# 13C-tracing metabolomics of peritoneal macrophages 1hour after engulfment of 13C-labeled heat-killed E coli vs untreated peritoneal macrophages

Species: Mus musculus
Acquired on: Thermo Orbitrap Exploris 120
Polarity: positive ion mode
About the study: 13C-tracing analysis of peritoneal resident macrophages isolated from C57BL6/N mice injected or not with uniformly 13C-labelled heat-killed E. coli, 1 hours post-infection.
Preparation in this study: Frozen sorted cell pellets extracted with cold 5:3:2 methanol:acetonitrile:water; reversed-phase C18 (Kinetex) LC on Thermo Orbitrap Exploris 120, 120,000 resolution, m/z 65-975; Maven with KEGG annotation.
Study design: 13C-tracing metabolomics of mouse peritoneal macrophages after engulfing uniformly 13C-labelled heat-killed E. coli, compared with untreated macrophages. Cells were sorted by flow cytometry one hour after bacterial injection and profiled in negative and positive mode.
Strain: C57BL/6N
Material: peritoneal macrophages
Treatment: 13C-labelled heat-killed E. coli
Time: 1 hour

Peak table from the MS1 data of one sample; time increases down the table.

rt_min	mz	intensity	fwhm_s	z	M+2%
2.51	223.064	7.3e4	1	-	-
2.52	327.251	6.6e5	2	1	-
2.52	113.071	5.1e5	2	-	-
2.52	305.269	2.9e5	2	1	-
2.52	507.369	8.4e4	1	-	-
2.52	98.072	7.2e4	5	-	-
2.52	624.442	1.7e5	3	2	-
2.52	626.920	8.0e4	3	2	-
2.52	646.957	6.5e4	5	-	-
2.52	507.867	1.3e6	3	2	-
2.52	283.224	1.7e5	2	-	-
2.52	602.429	1.7e5	4	2	-
2.52	496.876	1.0e5	2	2	-
2.52	485.356	8.6e4	2	-	-
2.52	604.907	8.5e4	5	-	-
2.52	328.321	7.0e4	3	-	-
2.53	510.345	2.2e5	3	2	-
2.53	270.279	1.0e5	2	-	-
2.53	580.416	1.6e5	4	1	-
2.53	463.343	7.4e4	2	-	-
2.53	228.232	6.6e4	2	-	-
2.54	582.894	7.9e4	4	-	-
2.54	128.118	7.7e5	3	-	-
2.54	87.092	6.1e5	2	-	-
2.54	101.071	5.6e5	1	-	-
2.54	97.076	4.6e5	2	-	-
2.54	383.277	1.8e5	2	-	-
2.54	560.881	9.1e4	5	-	-
2.54	361.295	7.3e4	1	-	-
2.54	311.219	7.2e4	1	-	-
2.55	580.918	9.9e4	4	2	-
2.55	216.923	7.3e4	11	-	-
2.55	536.390	2.1e5	3	2	-
2.55	784.580	2.0e5	9	-	-
2.55	558.403	1.8e5	4	2	-
2.55	786.506	7.8e4	10	-	-
2.56	763.509	6.8e4	17	-	-
2.56	794.570	2.4e5	53	-	-
2.56	538.868	1.1e5	3	2	-
2.56	483.377	9.2e5	3	2	-
2.56	485.854	9.0e5	3	2	-
2.56	101.035	2.4e5	4	-	-
2.56	516.854	1.2e5	3	2	-
2.56	948.720	1.0e5	4	1	-
2.57	741.526	3.0e5	17	-	-
2.57	514.377	1.8e5	5	2	-
2.57	488.332	1.7e5	3	2	-
2.57	762.505	1.4e5	16	-	-
2.57	492.364	1.7e5	3	2	-
2.57	484.380	1.5e5	3	2	-
2.57	494.841	1.3e5	3	2	-
2.57	251.047	9.6e4	1	-	-
2.58	110.071	7.5e5	2	-	-
2.58	512.416	3.2e5	2	1	-
2.58	151.098	2.2e5	2	-	-
2.58	76.039	8.7e4	4	-	-
2.58	732.549	8.1e4	2	-	-
2.58	786.656	6.4e4	36	-	-
2.58	124.087	8.6e5	3	1	-
2.58	128.118	7.5e5	2	-	-
2.58	99.056	6.9e5	2	-	-
2.58	113.071	6.3e5	3	-	-
2.58	87.092	6.2e5	2	-	-
2.58	764.523	3.2e5	15	1	-
2.58	517.371	9.5e4	2	-	-
2.58	98.072	6.7e4	2	-	-
2.59	468.390	1.0e6	2	1	4
2.59	740.523	6.2e5	16	-	-
2.59	473.345	4.4e5	2	1	-
2.59	718.539	4.0e5	43	-	-
2.59	470.350	1.7e5	3	2	-
2.59	472.828	1.1e5	4	-	-
2.59	688.520	8.7e4	1	-	-
2.59	187.112	7.7e4	1	-	-
2.59	385.834	7.6e4	32	-	-
2.59	738.637	6.7e4	27	-	-
2.59	202.135	5.8e5	2	-	-
2.59	383.101	1.0e5	3	-	-
2.59	407.337	8.3e4	2	-	-
2.59	201.127	8.1e4	1	-	-
2.59	690.563	7.5e4	35	-	-
2.59	203.143	6.7e4	1	-	-
2.59	228.232	6.5e4	2	-	-
2.60	98.512	1.7e6	4	-	-
2.60	363.311	7.3e5	3	-	-
2.60	644.495	1.2e5	2	-	-
2.60	195.123	1.2e5	3	-	-
2.60	905.697	9.4e4	3	-	-
2.60	99.014	9.0e4	3	-	-
2.60	448.337	8.5e4	4	2	-
2.60	408.368	8.0e4	2	-	-
2.60	742.651	7.1e4	28	-	-
2.60	406.338	6.7e4	7	-	-
2.60	463.841	3.4e5	3	2	-
2.60	426.138	7.5e4	5	-	-
2.60	183.988	6.5e4	7	-	-
2.61	466.319	1.2e5	3	2	-
2.61	450.815	9.5e4	3	-	-
2.61	408.349	7.8e4	11	-	-
2.61	904.694	1.7e5	3	-	-
2.61	600.468	1.6e5	2	1	-
2.61	364.314	1.5e5	3	-	-
2.61	165.114	2.2e5	12	-	-
2.62	556.442	2.7e5	2	1	-
2.62	192.124	1.5e5	5	-	-
2.62	194.140	1.3e5	10	-	-
2.62	574.317	9.6e4	2	-	-
2.62	180.124	9.4e4	14	-	-
2.62	740.644	8.3e4	28	-	-
2.62	402.321	8.1e4	1	-	-
2.62	364.342	6.4e4	2	-	-
2.62	341.266	1.4e6	3	1	-
2.62	336.311	1.0e6	3	1	-
2.62	548.301	5.0e5	2	1	-
2.62	319.284	3.3e5	3	-	-
2.62	531.274	3.3e5	2	1	-
2.62	553.256	3.0e5	2	1	-
2.62	407.277	1.4e5	1	-	-
2.62	678.507	1.3e5	23	-	-
2.62	576.333	1.0e5	2	-	-
2.63	97.076	5.0e5	3	-	-
2.63	512.416	3.2e5	2	1	-
2.63	427.245	1.3e5	1	-	-
2.63	517.371	1.1e5	2	-	-
2.63	72.081	7.5e4	4	-	-
2.63	338.342	1.3e6	3	1	-
2.63	801.553	1.1e5	3	-	-
2.63	702.537	1.0e5	4	-	-
2.64	679.511	6.6e4	26	-	-
2.64	76.039	6.5e4	2	-	-
2.64	101.071	6.6e5	3	-	-
2.64	111.092	5.3e5	3	-	-
2.64	153.114	4.8e5	4	-	-
2.64	314.269	8.0e4	2	-	-
2.64	470.852	6.6e4	1	-	-
2.65	860.667	2.1e5	3	1	-
2.65	398.174	1.2e5	6	-	-
2.65	658.511	1.1e5	7	1	-
2.65	865.623	7.1e4	3	-	-
2.65	357.147	1.4e6	6	1	5
2.65	425.135	2.7e5	6	-	-
2.65	700.573	1.4e6	4	1	11
2.65	722.555	1.3e6	5	1	11
2.65	311.164	1.8e5	2	-	-
2.65	449.156	1.3e5	3	1	-
2.65	493.122	9.5e4	6	-	-
2.65	682.561	8.8e4	5	-	-
2.65	190.109	7.9e4	9	-	-
2.66	614.484	1.6e5	8	1	-
2.66	341.266	1.2e6	2	1	-
2.66	336.311	6.6e5	2	-	-
2.66	319.284	4.6e5	2	1	-
2.66	114.103	1.0e5	14	-	-
2.66	70.065	9.8e4	3	-	-
2.66	150.103	9.6e4	10	-	-
2.66	125.107	9.3e4	14	-	-
2.66	119.082	7.9e4	3	-	-
2.66	196.156	7.3e4	9	-	-
2.67	99.014	1.2e5	6	-	-
2.67	570.458	2.0e5	6	-	-
2.67	554.393	1.7e5	6	-	-
2.67	345.257	1.2e5	2	-	-
2.67	367.239	1.1e5	2	-	-
2.67	90.008	8.2e4	2	-	-
2.67	821.597	6.6e4	2	-	-
2.68	816.641	2.3e5	3	1	-
2.68	297.240	5.4e5	2	1	-
2.68	398.842	1.8e5	38	-	-
2.68	179.129	1.1e5	16	-	-
2.68	275.258	7.6e4	2	-	-
2.69	482.288	2.4e5	3	1	-
2.69	340.394	1.6e5	4	-	-
2.69	812.521	9.0e4	14	-	-
2.69	575.284	6.8e4	1	-	-
2.69	791.542	1.9e5	21	-	-
2.69	788.521	1.7e5	18	1	-
2.69	784.582	1.6e5	6	-	-
2.69	407.277	1.0e5	2	-	-
2.69	532.411	9.8e4	6	-	-
2.69	720.553	6.7e4	7	-	-
2.70	784.577	1.9e5	7	-	-
2.70	619.310	7.4e4	2	-	-
2.70	183.988	7.4e4	5	-	-
2.71	124.087	1.1e6	1	-	-
2.71	110.071	1.0e6	2	-	-
2.71	99.056	9.1e5	1	-	-
2.71	101.071	7.5e5	1	-	-
2.71	113.071	7.3e5	1	-	-
2.71	97.076	5.3e5	1	-	-
2.71	101.035	5.0e5	1	-	-
2.71	111.092	4.3e5	1	-	-
2.71	790.539	4.0e5	18	-	-
2.71	122.071	3.2e5	1	-	-
2.71	140.082	3.0e5	2	-	-
2.71	99.092	2.0e5	2	-	-
2.71	129.066	1.9e5	1	-	-
2.71	115.050	1.9e5	1	-	-
2.71	138.103	1.6e5	2	-	-
2.71	136.087	1.5e5	8	-	-
2.71	74.060	1.3e5	8	-	-
2.71	142.098	1.3e5	2	-	-
2.71	103.087	1.2e5	2	-	-
2.71	300.290	9.4e4	2	-	-
2.71	427.246	9.2e4	1	-	-
2.71	115.087	9.1e4	2	-	-
2.71	421.265	7.4e4	12	2	-
2.71	170.093	6.5e4	12	-	-
2.71	766.538	8.2e5	18	1	-
2.71	99.014	1.3e5	7	-	-
2.71	402.735	7.6e4	21	-	-
2.72	216.151	1.2e5	1	-	-
2.72	797.084	8.1e4	3	-	-
2.73	408.257	9.7e4	15	-	-
2.73	90.008	8.2e4	4	-	-
2.73	531.388	6.5e4	6	-	-
2.73	526.432	2.2e5	7	1	-
2.73	385.333	1.3e5	37	-	-
2.73	111.522	1.0e5	23	-	-
2.73	720.553	7.1e4	3	-	-
2.74	163.098	4.2e5	1	-	-
2.74	165.113	3.2e5	3	-	-
2.74	155.129	2.9e5	1	-	-
2.74	167.129	2.5e5	3	-	-
2.74	777.563	2.0e5	28	1	-
2.74	149.082	1.7e5	1	-	-
2.74	161.082	1.6e5	2	-	-
2.74	177.113	1.2e5	2	-	-
2.74	175.098	1.2e5	10	-	-
2.74	114.103	1.1e5	10	-	-
2.74	190.109	1.0e5	8	-	-
2.74	125.107	8.7e4	7	-	-
2.74	166.134	7.7e4	2	-	-
2.74	160.074	7.2e4	6	-	-
2.74	154.098	6.7e4	3	-	-
2.74	99.056	1.2e6	1	-	-
2.74	124.087	1.1e6	1	1	-
2.74	113.071	9.3e5	1	-	-
2.74	110.071	8.6e5	5	1	-
2.74	101.035	4.1e5	1	-	-
2.74	482.405	4.1e5	4	1	-
2.74	398.340	3.6e5	41	1	13
2.74	140.082	3.2e5	2	-	-
2.74	123.079	2.7e5	1	-	-
2.74	407.756	1.9e5	29	-	-
2.74	95.061	1.2e5	6	-	-
2.74	401.727	9.7e4	18	-	-
2.74	98.072	9.1e4	4	-	-
2.74	96.068	8.2e4	2	-	-
2.74	138.066	7.4e4	8	-	-
2.74	76.039	7.4e4	11	-	-
2.74	443.334	7.5e5	3	1	-
2.75	223.988	8.8e5	71	-	-
2.75	438.379	8.1e5	3	1	-
2.75	487.361	1.6e5	4	1	-
2.75	399.308	1.6e6	4	1	3
2.75	377.326	4.7e5	3	1	-
2.75	195.123	8.8e4	3	-	-
2.75	530.286	8.3e4	2	-	-
2.76	508.303	4.2e5	3	1	-
2.76	333.300	4.2e5	4	1	-
2.76	776.560	4.1e5	29	-	-
2.76	151.096	2.8e5	2	-	-
2.76	407.847	2.2e5	38	2	-
2.77	350.327	1.6e6	4	1	-
2.77	728.589	2.4e5	3	1	-
2.77	719.542	1.9e5	46	-	-
2.77	425.287	1.0e5	2	-	-
2.77	224.989	1.0e5	27	-	-
2.77	378.358	8.7e4	4	-	-
2.77	311.256	2.6e5	2	1	-
2.77	420.332	9.8e4	1	-	-
2.77	89.008	9.2e4	22	-	-
2.78	126.103	7.2e5	2	-	-
2.78	87.092	6.4e5	3	-	-
2.78	101.071	6.4e5	3	-	-
2.78	112.087	4.0e5	3	-	-
2.78	450.379	3.1e5	2	1	-
2.78	113.108	1.5e5	5	-	-
2.78	109.076	9.2e4	8	-	-
2.78	101.108	8.6e4	8	-	-
2.78	119.082	7.2e4	4	-	-
2.79	99.056	9.9e5	2	-	-
2.79	128.118	9.0e5	2	1	-
2.79	111.092	5.0e5	2	-	-
2.79	153.114	4.7e5	3	-	-
2.79	131.082	1.6e5	6	-	-
2.79	169.145	1.6e5	9	-	-
2.79	179.093	1.5e5	3	-	-
2.79	407.436	9.7e4	3	1	-
2.79	107.061	7.3e4	3	-	-
2.79	477.358	6.5e4	1	-	-
2.79	554.176	1.1e6	2	1	23
2.79	559.132	5.0e5	1	1	21
2.79	519.139	8.1e4	2	-	-
2.80	371.101	3.1e5	2	1	15
2.80	537.150	1.2e5	2	-	-
2.80	703.476	2.8e5	3	1	-
2.80	684.562	2.7e5	3	1	-
2.80	698.520	1.5e5	3	1	-
2.80	689.518	8.3e4	2	-	-
2.80	720.554	7.9e4	11	-	-
2.81	179.129	1.1e5	3	-	-
2.81	692.523	7.5e4	18	-	-
2.81	206.140	7.2e4	12	-	-
2.81	208.156	6.8e4	9	-	-
2.81	487.361	9.1e4	2	-	-
2.82	439.150	2.2e5	4	-	-
2.82	475.363	8.9e4	5	-	-
2.82	463.171	8.4e4	2	-	-
2.82	371.163	1.0e6	3	1	-
2.82	407.346	3.8e5	40	-	-
2.82	412.189	8.8e4	3	-	-
2.82	183.988	6.5e4	4	-	-
2.83	89.507	1.3e6	1	-	-
2.83	723.516	1.9e5	15	-	-
2.83	83.170	8.2e4	16	-	-
2.83	688.492	7.0e4	19	-	-
2.83	99.056	5.2e5	1	-	-
2.83	151.098	2.3e5	1	-	-
2.85	355.282	7.0e5	2	-	-
2.85	333.300	2.8e5	2	1	-
2.85	640.536	1.9e5	3	1	-
2.85	111.092	5.6e5	2	-	-
2.85	377.229	3.8e5	2	1	-
2.85	399.211	2.8e5	2	-	-
2.86	124.087	7.3e5	2	-	-
2.86	101.071	3.9e5	2	-	-
2.86	770.510	3.2e5	25	1	-
2.86	738.507	1.2e5	13	1	-
2.86	499.371	9.0e4	2	-	-
2.86	792.492	7.1e4	19	1	-
2.87	142.098	7.2e4	3	-	-
2.87	431.183	5.6e5	2	1	15
2.87	409.201	3.4e5	2	1	10
2.88	722.512	3.9e5	16	-	-
2.88	784.582	1.6e5	4	-	-
2.88	477.358	7.7e4	2	-	-
2.88	402.228	6.7e4	18	-	-
2.88	99.056	8.9e5	3	-	-
2.88	113.071	8.0e5	2	1	-
2.88	151.098	2.4e5	2	-	-
2.88	178.109	8.9e4	3	-	-
2.88	208.156	6.4e4	2	-	-
2.88	553.390	8.7e5	5	1	7
2.88	531.408	5.5e5	5	1	-
2.88	744.495	9.1e4	13	-	-
2.88	90.008	7.4e4	3	-	-
2.89	596.510	1.7e5	3	1	-
2.90	153.114	4.6e5	3	-	-
2.90	192.124	1.3e5	2	-	-
2.90	196.156	8.3e4	2	-	-
2.92	282.279	4.3e5	2	1	-
2.92	83.061	1.6e6	1	-	-
2.92	113.071	4.0e5	2	-	-
2.92	140.118	9.1e4	7	-	-
2.92	101.108	6.6e4	7	-	-
2.92	202.109	6.4e4	2	-	-
2.93	552.484	1.2e5	3	1	-
2.93	496.421	7.5e4	4	-	-
2.93	557.439	6.7e4	3	-	-
2.93	524.371	7.9e4	11	-	-
2.94	452.395	9.1e4	5	-	-
2.94	107.061	8.4e4	3	-	-
2.94	124.087	5.2e5	2	-	-
2.94	99.056	4.3e5	2	-	-
2.94	101.071	3.2e5	2	-	-
2.95	408.368	2.3e5	4	1	-
2.95	88.112	9.6e5	48	-	-
2.96	716.552	8.7e4	2	-	-
2.96	369.298	3.7e5	3	1	-
2.96	86.080	7.5e4	5	-	-
2.96	513.413	7.5e4	3	-	-
2.97	364.342	2.9e5	2	1	-
2.97	672.526	1.3e5	2	1	-
2.97	99.014	1.2e5	9	-	-
2.97	508.457	9.6e4	3	-	-
2.97	90.008	7.1e4	4	-	-
2.97	325.271	1.1e5	2	-	-
2.97	128.118	4.9e5	4	-	-
2.97	282.279	3.2e5	2	1	-
2.97	720.553	6.5e4	4	-	-
2.98	111.092	3.3e5	2	-	-
2.98	202.078	1.1e6	9	-	-
2.98	153.114	3.9e5	1	-	-
2.98	628.500	2.2e5	2	1	-
2.98	149.082	1.3e5	4	-	-
2.98	190.109	1.1e5	4	-	-
2.98	204.124	7.6e4	4	-	-
2.99	90.008	7.8e4	2	-	-
2.99	76.039	6.7e4	4	-	-
2.99	464.431	8.6e4	2	-	-
3.00	584.474	2.9e5	2	1	-
3.00	775.547	2.3e5	20	-	-
3.00	589.429	8.4e4	2	-	-
3.00	469.386	7.6e4	3	-	-
3.00	408.308	1.3e5	2	-	-
3.00	111.522	7.1e4	4	-	-
3.01	83.061	1.6e6	1	-	-
3.01	124.087	8.8e5	1	1	-
3.01	99.056	7.6e5	1	-	-
